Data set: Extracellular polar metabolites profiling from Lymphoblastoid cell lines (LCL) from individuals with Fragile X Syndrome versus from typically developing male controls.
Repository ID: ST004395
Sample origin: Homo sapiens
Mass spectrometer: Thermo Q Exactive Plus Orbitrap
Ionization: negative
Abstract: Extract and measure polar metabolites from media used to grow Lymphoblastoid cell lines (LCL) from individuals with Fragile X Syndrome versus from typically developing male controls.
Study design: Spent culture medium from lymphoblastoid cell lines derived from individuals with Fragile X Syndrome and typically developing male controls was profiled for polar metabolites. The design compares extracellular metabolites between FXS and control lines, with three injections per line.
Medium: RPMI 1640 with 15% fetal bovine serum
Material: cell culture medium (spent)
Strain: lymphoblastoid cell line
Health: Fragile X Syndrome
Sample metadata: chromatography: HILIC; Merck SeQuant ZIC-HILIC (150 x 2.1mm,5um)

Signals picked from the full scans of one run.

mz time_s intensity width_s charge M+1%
137.046 880 4.0e4 9 - -
89.013 882 5.9e4 15 - -
133.059 882 5.8e4 10 - -
190.061 882 4.5e4 9 - -
174.066 883 7.7e4 19 - -
210.078 883 7.6e4 26 - -
93.008 885 1.7e5 10 - -
184.062 885 1.1e5 25 - -
158.046 885 9.9e4 10 - -
200.057 885 8.0e4 25 - -
188.057 885 7.3e4 16 - -
156.056 885 7.0e4 10 - -
147.030 885 6.8e4 10 - -
160.062 885 6.3e4 7 - -
155.035 885 6.0e4 9 - -
118.003 885 5.7e4 7 - -
172.051 885 5.6e4 23 - -
132.019 885 5.4e4 10 - -
176.057 885 4.9e4 16 - -
182.046 885 4.9e4 25 - -
177.041 885 4.4e4 10 - -
158.071 885 4.1e4 9 - -
116.930 888 4.9e4 4 - -
203.057 895 4.6e4 7 - -
136.050 896 3.4e5 29 - -
175.062 896 2.6e5 9 - -
121.040 896 2.2e5 16 - -
150.066 896 2.0e5 9 - -
187.062 896 1.8e5 10 - -
133.040 896 1.5e5 13 - -
177.077 896 1.4e5 9 - -
184.062 896 1.3e5 6 - -
214.073 896 1.1e5 9 - -
216.089 896 1.1e5 13 - -
150.030 896 1.0e5 9 - -
183.067 896 8.7e4 9 - -
117.019 896 8.6e4 4 - -
213.089 896 8.0e4 10 - -
138.030 896 7.9e4 7 - -
161.082 896 7.6e4 6 - -
